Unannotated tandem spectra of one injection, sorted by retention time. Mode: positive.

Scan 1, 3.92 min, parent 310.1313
83.0507 (0.68) | 95.0525 (0.54) | 119.0870 (0.54) | 141.0930 (0.50)
156.1105 (0.46) | 165.0660 (0.70) | 177.0136 (0.48) | 183.1007 (0.44)
197.0543 (0.60) | 201.1174 (0.56) | 227.1613 (1.00) | 263.0771 (0.56)
263.1191 (0.56) | 274.1839 (0.58) | 291.1541 (0.52) | 300.1147 (0.56)
300.1699 (0.64) | 310.1343 (0.78)

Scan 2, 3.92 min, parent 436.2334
101.0625 (0.23) | 137.0234 (0.28) | 167.1141 (0.29) | 217.1454 (0.25)
218.1371 (0.26) | 221.1150 (0.27) | 233.0666 (0.30) | 238.1598 (0.22)
253.0704 (0.22) | 267.1562 (0.24) | 280.0817 (0.32) | 289.1052 (0.24)
370.8065 (0.24) | 397.1196 (0.23) | 402.1277 (0.31) | 415.2479 (0.22)
434.2288 (0.24) | 436.2388 (1.00)

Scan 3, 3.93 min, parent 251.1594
125.0621 (0.12) | 149.1331 (0.09) | 167.1084 (0.10) | 174.1183 (0.11)
178.0903 (0.10) | 180.9024 (0.10) | 189.1258 (0.10) | 195.8924 (0.12)
213.1038 (0.12) | 223.0611 (0.13) | 227.0584 (0.12) | 229.0734 (0.09)
230.0813 (0.10) | 232.1430 (0.13) | 232.9265 (0.10) | 233.1636 (0.12)
234.1560 (0.12) | 251.1611 (1.00)

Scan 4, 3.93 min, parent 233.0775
133.0633 (0.18) | 141.0949 (0.24) | 173.1343 (0.12) | 187.1373 (0.15)
195.0293 (0.19) | 209.1137 (0.23) | 215.0999 (0.16) | 216.2024 (0.30)
217.0759 (0.17) | 231.0762 (0.15) | 233.0780 (1.00)

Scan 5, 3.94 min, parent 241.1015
99.0423 (0.16) | 99.0799 (0.16) | 111.0785 (0.11) | 133.0128 (0.15)
135.0810 (0.13) | 149.0990 (0.13) | 153.0915 (0.16) | 163.0809 (0.12)
164.0564 (0.13) | 164.0742 (0.15) | 178.8725 (0.14) | 181.1463 (0.15)
190.0444 (0.13) | 195.0905 (0.13) | 195.8812 (0.19) | 206.1466 (0.15)
223.1027 (0.18) | 241.1044 (1.00)

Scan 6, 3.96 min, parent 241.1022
147.1091 (0.13) | 152.0582 (0.14) | 154.0711 (0.11) | 163.0730 (0.09)
168.1369 (0.12) | 171.0858 (0.10) | 195.0961 (0.09) | 207.1368 (0.16)
223.1739 (0.09) | 225.0371 (0.12) | 241.1030 (1.00)

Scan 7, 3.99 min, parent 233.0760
95.0794 (0.32) | 109.1040 (0.20) | 139.0609 (0.21) | 165.0886 (0.26)
173.1318 (0.17) | 179.0192 (0.20) | 190.0720 (0.21) | 191.1057 (0.14)
191.9380 (0.20) | 192.0291 (0.15) | 196.1044 (0.24) | 209.0908 (0.19)
214.1635 (0.22) | 216.0269 (0.15) | 223.1148 (0.17) | 224.1184 (0.24)
227.9718 (0.16) | 233.0795 (1.00)

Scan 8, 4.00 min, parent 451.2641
99.0741 (0.15) | 188.0949 (0.18) | 208.9872 (0.13) | 233.0757 (0.16)
245.1373 (0.13) | 261.1661 (0.22) | 335.1878 (0.17) | 343.1553 (0.15)
349.1353 (0.15) | 368.1949 (0.14) | 375.2149 (0.14) | 391.2354 (0.16)
394.2308 (0.16) | 407.1261 (0.17) | 431.2648 (0.18) | 433.2606 (0.36)
449.2413 (0.27) | 451.2684 (1.00)

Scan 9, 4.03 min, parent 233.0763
81.0643 (0.13) | 134.0830 (0.10) | 145.1018 (0.14) | 197.1124 (0.10)
214.0468 (0.13) | 214.1809 (0.10) | 215.1438 (0.09) | 216.1000 (0.11)
217.0671 (0.10) | 217.1200 (0.14) | 218.0688 (0.10) | 233.0765 (1.00)

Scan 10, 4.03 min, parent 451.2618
180.0544 (0.12) | 187.1405 (0.10) | 198.0193 (0.11) | 209.0775 (0.11)
231.0974 (0.11) | 245.1499 (0.11) | 261.1077 (0.17) | 263.1086 (0.16)
265.1897 (0.11) | 307.1860 (0.13) | 323.1651 (0.12) | 335.1828 (0.40)
349.1909 (0.14) | 393.2220 (0.12) | 415.2263 (0.11) | 433.2558 (0.14)
449.2418 (0.25) | 451.2654 (1.00)

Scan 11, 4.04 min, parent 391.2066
103.0357 (0.15) | 125.1001 (0.17) | 175.0788 (0.14) | 177.0713 (0.13)
178.0611 (0.12) | 205.1129 (0.14) | 216.1322 (0.13) | 217.1728 (0.12)
223.0820 (0.12) | 240.0960 (0.12) | 250.1382 (0.13) | 294.1545 (0.14)
296.1012 (0.14) | 368.1297 (0.14) | 381.1656 (0.13) | 389.2239 (0.14)
389.2759 (0.14) | 391.2090 (1.00)

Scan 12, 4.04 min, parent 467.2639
202.0923 (0.29) | 215.1496 (0.28) | 231.0762 (0.28) | 235.0956 (0.26)
251.1270 (0.30) | 261.1100 (0.54) | 276.1354 (0.42) | 290.1278 (0.34)
332.1989 (0.26) | 349.2318 (0.29) | 380.2369 (0.28) | 385.2120 (0.26)
393.1755 (0.29) | 393.2024 (0.28) | 422.8945 (0.27) | 449.2700 (0.42)
465.2443 (0.57) | 467.2647 (1.00)

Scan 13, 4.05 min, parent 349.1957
99.0444 (0.12) | 101.0563 (0.09) | 141.1259 (0.10) | 146.9840 (0.09)
154.0963 (0.11) | 159.1003 (0.09) | 160.0562 (0.11) | 185.1487 (0.09)
209.1128 (0.11) | 230.1361 (0.09) | 249.1034 (0.13) | 285.0691 (0.09)
311.1046 (0.09) | 314.1963 (0.13) | 332.0832 (0.10) | 332.2139 (0.10)
347.1822 (0.09) | 349.1971 (1.00)

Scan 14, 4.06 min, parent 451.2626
123.0793 (0.17) | 139.0775 (0.17) | 151.0706 (0.19) | 156.0082 (0.16)
182.0591 (0.17) | 192.1342 (0.16) | 209.0771 (0.78) | 225.1162 (0.17)
235.0922 (0.28) | 236.0925 (0.16) | 245.1381 (0.20) | 265.1091 (0.39)
266.1015 (0.16) | 267.1211 (0.29) | 335.1802 (0.20) | 414.2177 (0.23)
449.2518 (0.45) | 451.2674 (1.00)

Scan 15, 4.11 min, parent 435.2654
98.0994 (0.15) | 135.0536 (0.18) | 157.0885 (0.30) | 197.1184 (0.16)
213.1078 (0.20) | 221.0763 (0.17) | 227.1281 (0.39) | 236.1018 (0.17)
247.0961 (0.15) | 261.1096 (0.17) | 319.1484 (0.15) | 347.1405 (0.18)
357.0729 (0.15) | 365.1752 (0.17) | 391.1240 (0.15) | 401.2181 (0.46)
433.2505 (0.31) | 435.2707 (1.00)

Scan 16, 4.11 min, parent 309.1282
99.0386 (0.10) | 110.9655 (0.11) | 183.1545 (0.11) | 185.0757 (0.10)
189.1099 (0.11) | 191.1088 (0.10) | 195.1355 (0.10) | 199.1484 (0.14)
221.0230 (0.10) | 239.0917 (0.11) | 267.1495 (0.11) | 275.2080 (0.11)
288.0934 (0.10) | 291.2199 (0.10) | 293.2171 (0.11) | 306.0952 (0.12)
307.1469 (0.11) | 309.1310 (1.00)

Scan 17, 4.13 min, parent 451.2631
126.0956 (0.16) | 127.1129 (0.16) | 187.1403 (0.12) | 217.1458 (0.12)
231.1280 (0.12) | 235.0745 (0.12) | 251.1221 (0.12) | 283.1993 (0.15)
287.1373 (0.14) | 289.1419 (0.12) | 309.1672 (0.20) | 310.1744 (0.12)
338.0395 (0.13) | 429.2083 (0.15) | 433.2447 (0.19) | 449.2118 (0.36)
449.2507 (0.17) | 451.2644 (1.00)

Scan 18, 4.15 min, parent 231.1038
95.0522 (0.69) | 125.0956 (0.62) | 176.0737 (1.00) | 189.0464 (0.44)
190.0939 (0.44) | 192.1449 (0.85) | 199.0688 (0.85) | 209.0389 (0.49)
213.1068 (0.67) | 213.9973 (0.44) | 217.0349 (0.44) | 222.0807 (0.49)
222.1045 (0.92) | 227.0645 (0.51) | 228.0619 (0.59) | 231.1061 (0.74)

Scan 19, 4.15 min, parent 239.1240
99.0542 (0.29) | 105.0328 (0.36) | 123.1167 (0.40) | 124.1219 (0.34)
163.0768 (1.00) | 193.0763 (0.46) | 217.0965 (0.51) | 219.0256 (0.42)
219.9373 (0.31) | 220.1766 (0.24) | 221.1054 (0.31) | 223.1355 (0.33)
226.0843 (0.23) | 239.1246 (0.40)

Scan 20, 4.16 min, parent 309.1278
125.0600 (0.09) | 125.0978 (0.12) | 145.0994 (0.08) | 165.0860 (0.08)
167.0904 (0.09) | 203.1383 (0.08) | 211.1547 (0.08) | 213.0457 (0.09)
215.0561 (0.08) | 221.1054 (0.09) | 227.1606 (0.09) | 231.1307 (0.09)
275.1996 (0.08) | 277.0197 (0.10) | 291.2130 (0.17) | 293.2105 (0.09)
299.8999 (0.09) | 309.1319 (1.00)

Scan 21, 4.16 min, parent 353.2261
164.1151 (0.07) | 173.0925 (0.06) | 184.0851 (0.06) | 193.0764 (0.07)
201.1281 (0.05) | 205.0417 (0.05) | 229.1188 (0.07) | 270.1683 (0.06)
305.1581 (0.05) | 307.1896 (0.05) | 317.1149 (0.05) | 332.1808 (0.09)
337.2055 (0.05) | 351.1735 (0.09) | 351.2109 (0.21) | 351.2531 (0.06)
351.2930 (0.05) | 353.2284 (1.00)

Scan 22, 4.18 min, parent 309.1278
107.0833 (0.07) | 139.0515 (0.12) | 149.0919 (0.08) | 163.1090 (0.08)
165.1244 (0.08) | 186.1172 (0.07) | 186.9930 (0.08) | 225.1362 (0.08)
247.1488 (0.07) | 248.1799 (0.08) | 273.1800 (0.07) | 290.1856 (0.12)
290.9290 (0.08) | 291.0955 (0.07) | 291.1906 (0.07) | 303.0847 (0.09)
307.1582 (0.07) | 309.1297 (1.00)

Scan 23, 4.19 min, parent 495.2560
97.0509 (0.58) | 115.0762 (0.97) | 133.0861 (0.55) | 143.1155 (0.77)
163.0330 (0.58) | 171.0422 (0.67) | 179.1074 (0.56) | 197.1100 (0.58)
213.1278 (0.53) | 269.1420 (0.56) | 277.0965 (0.56) | 285.0828 (0.53)
345.1989 (0.62) | 408.2928 (0.51) | 461.2534 (0.61) | 480.9104 (0.62)
492.2571 (1.00) | 493.2788 (0.61)

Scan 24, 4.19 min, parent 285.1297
98.0679 (0.30) | 101.0644 (0.29) | 113.0561 (0.25) | 121.1078 (0.32)
172.1404 (0.24) | 189.1263 (0.22) | 193.0685 (0.21) | 199.1086 (0.31)
211.0453 (0.22) | 217.1439 (0.29) | 219.0969 (0.25) | 221.1918 (0.21)
245.0717 (0.26) | 256.9372 (0.19) | 264.1147 (0.30) | 267.1562 (0.22)
269.1061 (0.24) | 285.1309 (1.00)

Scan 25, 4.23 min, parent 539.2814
89.0573 (0.06) | 115.0742 (0.21) | 133.0848 (0.12) | 213.1217 (0.12)
239.1473 (0.05) | 249.1064 (0.05) | 301.1746 (0.06) | 303.1636 (0.07)
331.1713 (0.05) | 335.2223 (0.04) | 424.2147 (0.05) | 473.2399 (0.10)
517.2734 (0.05) | 528.8029 (0.05) | 536.3198 (0.05) | 537.2828 (0.15)
537.3362 (0.15) | 539.2844 (1.00)

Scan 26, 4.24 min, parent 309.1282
107.0854 (0.13) | 111.0808 (0.11) | 133.1049 (0.14) | 149.0579 (0.12)
195.0323 (0.11) | 196.0906 (0.12) | 205.1302 (0.12) | 231.0704 (0.12)
231.1461 (0.11) | 236.1627 (0.12) | 247.2961 (0.14) | 261.0423 (0.15)
271.1055 (0.15) | 275.2065 (0.17) | 292.1873 (0.11) | 302.1565 (0.14)
307.1654 (0.18) | 309.1314 (1.00)

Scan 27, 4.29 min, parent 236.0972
83.1160 (0.30) | 97.1040 (0.30) | 107.0877 (0.22) | 125.0938 (0.21)
126.0987 (0.25) | 165.0200 (0.21) | 180.9835 (0.21) | 181.0371 (0.23)
189.1122 (0.22) | 192.0986 (0.31) | 197.0432 (0.38) | 209.0476 (0.22)
217.1442 (0.21) | 218.1450 (0.50) | 218.2313 (0.25) | 219.1207 (0.31)
219.1855 (0.26) | 236.0981 (1.00)

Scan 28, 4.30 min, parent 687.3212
151.0636 (0.07) | 219.2062 (0.08) | 227.0588 (0.08) | 228.0605 (0.12)
245.0649 (0.14) | 247.0679 (0.07) | 252.1652 (0.08) | 263.0762 (0.12)
283.0877 (0.16) | 291.1125 (0.12) | 301.1024 (0.14) | 319.0998 (0.07)
439.1246 (0.11) | 471.1888 (1.00) | 472.1997 (0.28) | 473.1888 (0.08)
530.6606 (0.08) | 601.0975 (0.10)

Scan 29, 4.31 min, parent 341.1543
102.0741 (0.11) | 139.0755 (0.10) | 163.0775 (0.08) | 164.0851 (0.10)
179.0917 (0.08) | 195.0329 (0.09) | 197.1187 (0.07) | 198.1322 (0.09)
205.0908 (0.06) | 207.1035 (0.09) | 213.0029 (0.08) | 263.2032 (0.08)
279.1993 (0.07) | 283.0928 (0.08) | 291.0930 (0.07) | 330.1887 (0.07)
339.2141 (0.07) | 341.1569 (1.00)

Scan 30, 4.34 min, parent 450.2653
159.1231 (0.31) | 171.1178 (0.36) | 189.1138 (0.35) | 209.1115 (0.48)
211.0946 (0.33) | 223.0975 (0.40) | 227.1241 (0.70) | 233.0792 (0.30)
245.1384 (0.78) | 292.1266 (0.33) | 349.1918 (0.35) | 397.2165 (0.50)
407.6897 (0.32) | 415.2328 (1.00) | 416.2289 (0.42) | 416.3766 (0.32)
433.2365 (0.49) | 448.2802 (0.42)

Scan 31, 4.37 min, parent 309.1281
107.0855 (0.14) | 109.0647 (0.14) | 133.0545 (0.14) | 147.0807 (0.13)
169.1228 (0.13) | 175.0186 (0.13) | 181.0851 (0.10) | 193.0878 (0.11)
223.1866 (0.10) | 257.1574 (0.12) | 276.2021 (0.10) | 279.1589 (0.09)
285.1903 (0.10) | 287.1173 (0.09) | 291.2047 (0.10) | 306.1718 (0.11)
307.2076 (0.10) | 309.1311 (1.00)

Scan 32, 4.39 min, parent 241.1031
95.0853 (0.08) | 111.0829 (0.06) | 123.0749 (0.07) | 127.0748 (0.07)
139.0728 (0.06) | 144.9965 (0.11) | 177.0768 (0.06) | 187.0913 (0.11)
195.1409 (0.07) | 202.1067 (0.09) | 205.0533 (0.03) | 223.0853 (0.10)
223.1292 (0.09) | 241.1052 (1.00)

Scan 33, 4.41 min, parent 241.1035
99.0782 (0.14) | 125.0936 (0.22) | 159.1029 (0.18) | 172.0489 (0.28)
203.9115 (0.19) | 214.1784 (0.22) | 223.0646 (0.17) | 223.1985 (0.22)
225.9081 (0.07) | 228.8751 (0.09) | 241.1052 (1.00)

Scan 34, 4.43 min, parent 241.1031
150.0446 (0.24) | 163.0738 (0.14) | 171.0371 (0.28) | 191.0374 (0.25)
200.0935 (0.15) | 207.1378 (0.23) | 210.1063 (0.24) | 211.0253 (0.20)
231.0891 (0.26) | 239.0642 (0.14) | 241.1063 (1.00)

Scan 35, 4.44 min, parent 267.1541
93.0670 (0.20) | 120.0779 (0.18) | 191.1118 (0.12) | 192.9940 (0.18)
195.1023 (0.14) | 201.0666 (0.18) | 212.1318 (0.14) | 220.1330 (0.18)
221.1150 (0.21) | 223.1375 (0.18) | 232.9152 (0.21) | 235.1147 (0.16)
244.0255 (0.19) | 249.1311 (0.17) | 251.1606 (0.21) | 255.9329 (0.14)
257.0620 (0.13) | 267.1561 (1.00)

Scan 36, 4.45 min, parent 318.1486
101.0044 (0.24) | 143.0132 (0.26) | 149.0266 (0.22) | 152.0172 (0.27)
153.0304 (0.22) | 157.0742 (0.22) | 159.0277 (0.27) | 164.0340 (0.23)
170.0372 (0.27) | 177.0113 (0.23) | 191.0386 (0.42) | 200.0459 (0.37)
219.0097 (0.25) | 237.0295 (0.28) | 261.0269 (0.35) | 279.0409 (0.45)
301.0158 (0.23) | 318.1517 (1.00)

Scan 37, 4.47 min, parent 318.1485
116.0702 (0.15) | 137.1025 (0.20) | 141.0976 (0.17) | 153.0328 (0.14)
175.0371 (0.17) | 182.0296 (0.17) | 191.0375 (0.17) | 209.0471 (0.15)
219.1470 (0.14) | 223.0736 (0.18) | 261.0302 (0.17) | 277.1413 (0.31)
283.1024 (0.14) | 294.2303 (0.17) | 297.1273 (0.16) | 307.1867 (0.14)
311.1806 (0.15) | 318.1508 (1.00)

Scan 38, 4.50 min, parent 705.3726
209.0451 (0.07) | 261.1294 (0.25) | 285.1702 (0.07) | 317.1722 (0.09)
333.1440 (0.08) | 346.1949 (0.08) | 403.2418 (0.14) | 418.0686 (0.08)
429.2137 (0.15) | 487.2109 (0.13) | 529.3025 (0.17) | 559.1997 (0.08)
578.6841 (0.08) | 604.3383 (0.08) | 657.0298 (0.09) | 672.5621 (0.07)
703.4393 (0.09) | 705.3772 (1.00)

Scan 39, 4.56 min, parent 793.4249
168.0987 (0.25) | 170.1057 (0.31) | 292.0922 (0.18) | 293.0017 (0.24)
309.1372 (0.20) | 321.1322 (0.20) | 346.0392 (0.21) | 349.1926 (0.44)
455.2040 (0.20) | 491.2956 (0.24) | 495.1285 (0.24) | 517.2759 (0.34)
569.3228 (0.19) | 651.3451 (0.24) | 737.5811 (0.20) | 767.2856 (0.20)
790.5844 (0.28) | 793.4242 (1.00)

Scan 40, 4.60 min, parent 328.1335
97.0665 (0.06) | 99.0781 (0.06) | 113.0596 (1.00) | 185.0646 (0.23)
185.1414 (0.05) | 189.0464 (0.10) | 190.8663 (0.05) | 194.0434 (0.09)
194.0674 (0.19) | 195.0823 (0.06) | 207.0531 (0.16) | 225.0666 (0.06)
244.0995 (0.06) | 275.0800 (0.11) | 308.0909 (0.05) | 312.2505 (0.05)
319.1096 (0.07) | 328.1381 (0.11)

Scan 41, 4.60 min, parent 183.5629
88.9351 (0.33) | 99.0463 (0.30) | 124.9910 (0.32) | 125.0578 (0.31)
131.9791 (0.28) | 134.9747 (0.35) | 145.0183 (0.46) | 146.9959 (0.33)
155.0618 (0.37) | 159.9654 (0.31) | 163.0232 (0.33) | 167.1085 (0.40)
171.0262 (0.31) | 171.1721 (0.29) | 172.0356 (0.31) | 172.0569 (1.00)
179.0213 (0.32) | 181.0598 (0.61)

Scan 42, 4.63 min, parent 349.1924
112.9968 (0.06) | 113.0586 (1.00) | 113.0871 (0.10) | 114.0450 (0.07)
114.0633 (0.12) | 115.0745 (0.09) | 185.0618 (0.06) | 220.8036 (0.07)
228.0770 (0.06) | 242.1866 (0.07) | 243.2508 (0.09) | 252.1391 (0.07)
261.0486 (0.07) | 269.1742 (0.07) | 310.7145 (0.09) | 318.1300 (0.08)
337.6659 (0.07) | 349.1973 (0.09)

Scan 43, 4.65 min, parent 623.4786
130.0827 (0.12) | 225.1157 (0.13) | 240.2326 (0.85) | 241.2325 (0.14)
273.0999 (0.12) | 281.1323 (0.14) | 311.1822 (0.13) | 327.2095 (0.13)
337.0974 (0.16) | 338.1320 (0.15) | 384.2610 (0.33) | 385.2546 (0.28)
404.1787 (0.13) | 411.1993 (0.17) | 595.8013 (0.12) | 620.3888 (0.12)
621.3907 (0.29) | 623.4840 (1.00)

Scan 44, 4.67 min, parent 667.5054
175.0713 (0.20) | 228.1586 (0.27) | 240.2309 (1.00) | 246.1483 (0.25)
267.1494 (0.20) | 267.2145 (0.20) | 271.0336 (0.21) | 315.1608 (0.24)
323.0082 (0.21) | 339.1574 (0.22) | 359.9233 (0.22) | 364.1179 (0.20)
417.2504 (0.22) | 428.2831 (0.37) | 429.2910 (0.22) | 620.7109 (0.24)
665.3466 (0.25) | 667.5145 (0.45)

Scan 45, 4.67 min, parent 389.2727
99.0802 (0.10) | 109.1021 (0.10) | 113.0626 (0.10) | 183.1706 (0.10)
194.0076 (0.11) | 201.1651 (0.09) | 231.1372 (0.10) | 240.2319 (1.00)
241.2380 (0.28) | 247.1429 (0.11) | 252.1142 (0.10) | 273.2116 (0.10)
300.1454 (0.12) | 342.1235 (0.10) | 344.2707 (0.10) | 353.1698 (0.09)
387.2205 (0.20) | 389.2756 (0.19)

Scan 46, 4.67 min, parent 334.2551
89.0536 (0.92) | 95.0795 (0.84) | 105.0305 (0.79) | 118.0784 (0.79)
141.0905 (0.68) | 150.0639 (0.92) | 164.1460 (1.00) | 167.0676 (0.66)
191.1032 (0.71) | 205.1161 (0.84) | 215.1325 (0.63) | 231.0585 (0.61)
233.0820 (0.68) | 240.2340 (0.87) | 255.0667 (0.84) | 275.1143 (0.79)
292.1331 (0.66) | 305.1274 (0.89)

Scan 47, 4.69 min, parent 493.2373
94.0762 (0.12) | 97.1018 (0.12) | 179.1072 (0.11) | 181.0956 (0.11)
225.1121 (0.13) | 240.2310 (0.20) | 249.1082 (0.21) | 249.1882 (0.13)
250.1026 (0.12) | 288.9319 (0.17) | 306.1436 (0.13) | 319.1647 (0.13)
333.2074 (0.12) | 407.3835 (0.11) | 438.3543 (0.12) | 475.2883 (0.12)
491.2665 (0.19) | 493.2404 (1.00)

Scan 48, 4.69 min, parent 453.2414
94.0589 (0.19) | 114.0642 (0.22) | 117.0914 (0.21) | 123.0395 (0.16)
149.0920 (0.17) | 165.0759 (0.18) | 240.2322 (0.42) | 249.0970 (0.22)
265.1414 (0.21) | 279.9411 (0.23) | 297.1407 (0.18) | 301.1431 (0.17)
315.6664 (0.20) | 403.1619 (0.19) | 436.2138 (0.17) | 451.2215 (0.31)
451.2605 (0.45) | 453.2448 (1.00)

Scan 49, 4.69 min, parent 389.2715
139.0728 (0.26) | 147.0588 (0.29) | 183.1704 (0.32) | 189.1096 (0.25)
201.1085 (0.24) | 215.1089 (0.25) | 229.0587 (0.30) | 240.2325 (0.99)
241.2376 (1.00) | 243.0957 (0.24) | 245.0839 (0.25) | 245.1462 (0.29)
253.7927 (0.29) | 317.0726 (0.29) | 349.2024 (0.56) | 357.1703 (0.37)
387.0360 (0.24) | 387.1727 (0.31)

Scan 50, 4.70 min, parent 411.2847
78.0801 (0.11) | 89.0591 (0.16) | 165.1143 (0.11) | 183.1812 (0.11)
200.1494 (0.12) | 203.1811 (0.13) | 234.0832 (0.14) | 240.2322 (1.00)
241.2313 (0.18) | 288.1539 (0.12) | 296.1495 (0.13) | 320.6678 (0.11)
325.1554 (0.15) | 350.1595 (0.15) | 380.6879 (0.11) | 381.1852 (0.11)
395.2716 (0.12) | 411.2827 (0.13)

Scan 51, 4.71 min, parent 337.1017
100.1117 (0.54) | 109.0994 (0.52) | 172.8519 (0.42) | 179.1155 (0.40)
209.0769 (0.40) | 209.1316 (0.43) | 217.0501 (0.45) | 224.1292 (0.65)
235.0626 (0.62) | 242.9098 (0.38) | 243.0619 (0.48) | 249.0911 (0.46)
271.1405 (0.49) | 311.1436 (0.43) | 317.1984 (0.54) | 319.1815 (0.48)
335.1733 (0.57) | 335.2144 (1.00)

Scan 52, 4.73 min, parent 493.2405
123.0441 (0.18) | 173.0458 (0.18) | 207.1206 (0.21) | 227.1703 (0.27)
228.0927 (0.22) | 241.0388 (0.17) | 241.0698 (0.17) | 241.2227 (0.23)
253.0767 (0.24) | 267.1627 (0.18) | 313.1774 (0.17) | 352.9532 (0.23)
362.1184 (0.18) | 390.1656 (0.20) | 426.2935 (0.19) | 439.1477 (0.17)
455.2599 (0.21) | 493.2441 (1.00)

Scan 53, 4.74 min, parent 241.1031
113.0619 (0.23) | 123.1148 (0.14) | 127.1154 (0.19) | 137.1026 (0.05)
143.1061 (0.23) | 159.0829 (0.15) | 179.1742 (0.19) | 181.0879 (0.13)
183.0307 (0.31) | 189.1593 (0.22) | 198.9570 (0.17) | 241.1046 (1.00)

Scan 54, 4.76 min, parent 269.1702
113.0013 (0.12) | 133.9657 (0.12) | 139.0941 (0.11) | 173.0797 (0.16)
175.1320 (0.11) | 191.1336 (0.12) | 192.1012 (0.11) | 203.0508 (0.15)
209.1546 (0.14) | 211.0887 (0.11) | 219.0880 (0.14) | 223.1324 (0.51)
224.1368 (0.11) | 234.1505 (0.13) | 237.1833 (0.12) | 250.1829 (0.13)
267.2277 (0.11) | 269.1733 (1.00)

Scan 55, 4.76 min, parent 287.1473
75.0448 (0.23) | 113.0603 (1.00) | 114.0622 (0.19) | 133.0660 (0.23)
159.0854 (0.19) | 174.0846 (0.22) | 174.9028 (0.29) | 175.0503 (0.27)
188.0761 (0.27) | 229.1856 (0.26) | 236.0957 (0.27) | 240.2257 (0.37)
241.2366 (0.23) | 251.1977 (0.22) | 253.1906 (0.29) | 265.1223 (0.21)
285.2644 (0.22) | 285.3015 (0.27)

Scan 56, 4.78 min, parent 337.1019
170.1292 (0.14) | 172.0829 (0.11) | 197.0764 (0.11) | 201.0409 (0.11)
218.1604 (0.12) | 221.1473 (0.12) | 223.1330 (0.11) | 238.8699 (0.12)
241.2860 (0.12) | 244.1061 (0.12) | 254.1865 (0.11) | 270.9779 (0.12)
295.1225 (0.11) | 311.8710 (0.12) | 317.2037 (0.11) | 317.9103 (0.11)
335.2234 (0.15) | 337.1042 (1.00)

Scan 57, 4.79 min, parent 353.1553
119.0846 (0.26) | 149.0945 (0.22) | 155.1066 (0.22) | 196.1047 (0.28)
223.1270 (0.31) | 238.1164 (0.22) | 239.1778 (0.31) | 245.1090 (0.25)
263.1575 (0.24) | 276.1260 (0.24) | 331.1078 (0.28) | 331.1586 (0.21)
331.6552 (0.31) | 336.1932 (0.26) | 351.0696 (0.27) | 351.1807 (0.36)
351.2165 (0.37) | 353.1573 (1.00)

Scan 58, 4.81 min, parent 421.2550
130.0372 (0.22) | 139.0541 (0.33) | 189.1098 (0.22) | 225.1185 (0.22)
260.1102 (0.28) | 261.1358 (0.24) | 276.1193 (0.27) | 309.1584 (0.22)
322.6575 (0.23) | 324.1688 (0.29) | 344.3187 (0.26) | 365.2664 (0.22)
376.1865 (0.25) | 379.2325 (0.22) | 414.2387 (0.26) | 419.2437 (1.00)
419.2727 (0.33) | 421.2512 (0.94)

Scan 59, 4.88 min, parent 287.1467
113.0582 (1.00) | 114.0623 (0.26) | 163.1091 (0.12) | 165.0350 (0.11)
187.1348 (0.13) | 189.0877 (0.23) | 192.0699 (0.21) | 206.1125 (0.21)
213.0401 (0.19) | 213.1535 (0.15) | 217.1965 (0.26) | 227.0557 (0.16)
233.1913 (0.13) | 260.1694 (0.15) | 261.1292 (0.10) | 276.1323 (0.18)
277.2288 (0.10) | 285.2903 (0.21)

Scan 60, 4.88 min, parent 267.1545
109.0666 (0.12) | 115.0724 (0.22) | 146.9646 (0.04) | 151.0363 (0.29)
167.0365 (0.23) | 172.0853 (0.23) | 185.1161 (0.12) | 209.1600 (0.18)
226.1354 (0.24) | 227.0557 (0.14) | 232.9268 (0.20) | 251.1536 (0.24)
265.1057 (0.16) | 265.1413 (0.17) | 265.1738 (0.33) | 267.1543 (1.00)

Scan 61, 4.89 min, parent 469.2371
99.0404 (0.10) | 189.1096 (0.12) | 193.1208 (0.09) | 198.0447 (0.12)
211.0910 (0.10) | 225.1088 (0.09) | 229.1642 (0.09) | 233.0788 (0.09)
267.1196 (0.16) | 276.1224 (0.14) | 291.1568 (0.11) | 305.1617 (0.12)
363.1833 (0.10) | 387.2279 (0.11) | 388.2553 (0.09) | 418.2880 (0.11)
444.2068 (0.10) | 469.2404 (1.00)

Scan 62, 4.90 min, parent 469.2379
87.0503 (0.13) | 99.0801 (0.13) | 203.1215 (0.16) | 209.0449 (0.14)
209.0766 (0.15) | 267.1329 (0.16) | 284.9547 (0.13) | 291.2010 (0.16)
296.2489 (0.16) | 324.0216 (0.16) | 372.9410 (0.15) | 375.6805 (0.18)
382.0413 (0.14) | 405.2278 (0.13) | 426.8398 (0.17) | 437.2126 (0.14)
453.2599 (0.15) | 469.2378 (1.00)

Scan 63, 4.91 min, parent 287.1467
113.0595 (1.00) | 114.0195 (0.13) | 114.0387 (0.22) | 114.0621 (0.38)
127.1129 (0.24) | 133.0589 (0.19) | 145.1332 (0.26) | 160.0612 (0.22)
169.0812 (0.21) | 195.0296 (0.22) | 218.1132 (0.18) | 227.0768 (0.19)
229.1371 (0.19) | 235.2119 (0.24) | 240.1796 (0.21) | 254.1418 (0.10)
267.0483 (0.11) | 285.0959 (0.18)

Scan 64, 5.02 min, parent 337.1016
96.0917 (0.19) | 136.0497 (0.43) | 138.0481 (0.17) | 167.1056 (0.18)
187.0908 (0.15) | 197.0954 (0.14) | 211.1226 (0.18) | 235.1289 (0.16)
236.1744 (0.18) | 241.0934 (0.20) | 242.1397 (0.16) | 255.1868 (0.14)
257.0991 (0.14) | 277.1220 (0.17) | 293.2122 (0.20) | 319.2707 (0.17)
335.2160 (0.31) | 337.1033 (1.00)

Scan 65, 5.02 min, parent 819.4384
150.0317 (0.10) | 222.0211 (0.10) | 261.1307 (0.14) | 307.1996 (0.12)
348.1641 (0.10) | 352.1813 (0.12) | 403.2409 (0.12) | 439.2710 (0.13)
468.0255 (0.10) | 469.3535 (0.11) | 529.2858 (0.11) | 554.2921 (0.12)
579.7269 (0.10) | 661.3867 (0.17) | 662.8494 (0.10) | 693.8855 (0.11)
785.9636 (0.11) | 819.4426 (1.00)

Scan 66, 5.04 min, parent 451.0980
123.0768 (0.17) | 124.0442 (0.19) | 133.0863 (0.26) | 159.1125 (0.19)
175.1341 (0.18) | 181.0873 (0.20) | 245.1458 (0.20) | 245.1727 (0.22)
273.0793 (0.20) | 273.1353 (0.21) | 306.6799 (0.19) | 309.1821 (0.20)
311.1742 (0.18) | 433.2582 (0.26) | 441.2604 (0.19) | 448.7043 (0.18)
449.2805 (0.44) | 451.1024 (1.00)

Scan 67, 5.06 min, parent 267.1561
136.0457 (0.05) | 169.0812 (0.10) | 190.0803 (0.22) | 215.1732 (0.14)
222.0839 (0.16) | 227.0558 (0.13) | 230.0272 (0.16) | 245.0433 (0.11)
251.1915 (0.19) | 257.1252 (0.17) | 265.1381 (0.21) | 267.1555 (1.00)

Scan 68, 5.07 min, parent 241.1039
107.0854 (0.29) | 113.0529 (0.19) | 113.0816 (0.18) | 165.0861 (0.18)
176.1558 (0.14) | 181.1251 (0.16) | 187.1593 (0.21) | 189.1562 (0.19)
194.1017 (0.21) | 195.0379 (0.14) | 198.1428 (0.21) | 199.0437 (0.24)
199.0634 (0.27) | 210.9669 (0.22) | 216.1090 (0.21) | 221.0375 (0.12)
233.0636 (0.15) | 241.1066 (1.00)

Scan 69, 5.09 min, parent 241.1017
113.0581 (0.12) | 131.0814 (0.15) | 135.0740 (0.22) | 149.1063 (0.15)
182.0829 (0.11) | 183.1405 (0.14) | 205.1556 (0.15) | 207.1342 (0.20)
217.1316 (0.17) | 222.1519 (0.16) | 223.1235 (0.14) | 223.1677 (0.43)
224.1659 (0.14) | 227.0944 (0.15) | 238.2941 (0.09) | 241.1045 (1.00)

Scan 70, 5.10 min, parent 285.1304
99.0423 (0.40) | 112.9819 (0.37) | 113.0587 (1.00) | 141.0901 (0.60)
171.1303 (0.37) | 187.0964 (0.53) | 195.0932 (0.37) | 212.9178 (0.40)
245.0648 (0.40) | 248.9489 (0.40) | 249.1856 (0.63) | 263.0923 (0.45)
269.1805 (0.52) | 273.1024 (0.52) | 276.1584 (0.37) | 281.1415 (0.38)
283.1352 (0.53) | 285.1341 (0.95)

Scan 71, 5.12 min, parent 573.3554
171.1007 (0.74) | 189.0893 (0.22) | 189.1155 (0.43) | 227.1268 (0.41)
228.1291 (0.49) | 240.2331 (0.60) | 245.1356 (1.00) | 309.2204 (0.25)
319.1888 (0.23) | 327.0462 (0.29) | 336.2332 (0.31) | 387.2353 (0.37)
415.2279 (0.22) | 523.3557 (0.23) | 539.3209 (0.22) | 539.3763 (0.26)
556.3148 (0.22) | 557.3318 (0.28)

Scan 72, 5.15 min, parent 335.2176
133.1025 (0.27) | 153.0867 (0.27) | 184.0582 (0.24) | 197.1125 (0.25)
221.0671 (0.26) | 240.2320 (0.29) | 261.0454 (0.26) | 270.2633 (0.24)
284.8571 (0.27) | 295.1461 (0.34) | 299.0730 (0.26) | 316.6967 (0.37)
319.1895 (0.34) | 333.1326 (0.32) | 333.1745 (0.26) | 333.1932 (0.28)
333.2006 (0.24) | 335.2210 (1.00)

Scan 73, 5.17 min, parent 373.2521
119.0344 (0.15) | 144.9770 (0.16) | 165.1268 (0.14) | 177.1322 (0.16)
183.1028 (0.16) | 189.0874 (0.15) | 209.0704 (0.14) | 240.2455 (0.14)
243.1761 (0.16) | 245.0523 (0.15) | 253.1106 (0.15) | 340.1879 (0.15)
348.1494 (0.21) | 357.2254 (0.14) | 360.2285 (0.17) | 371.3115 (0.16)
371.7030 (0.16) | 373.2522 (1.00)

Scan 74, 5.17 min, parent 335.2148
107.0852 (0.29) | 139.0819 (0.35) | 163.1521 (0.27) | 189.1136 (0.28)
193.1177 (0.30) | 197.0256 (0.23) | 233.0936 (0.34) | 252.9047 (0.28)
253.1265 (0.25) | 259.1245 (0.34) | 282.0337 (0.30) | 314.1392 (0.33)
319.1891 (0.31) | 321.0954 (0.32) | 326.1863 (0.27) | 333.2084 (0.34)
333.7031 (0.25) | 335.2151 (1.00)

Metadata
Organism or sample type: Homo sapiens
MS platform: maXis
Method: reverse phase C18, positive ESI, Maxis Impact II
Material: skin swab, upper back
Time: Week 4
Clinical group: healthy
Title: Lululemon clothes study
Keywords: clothes, beauty
MassIVE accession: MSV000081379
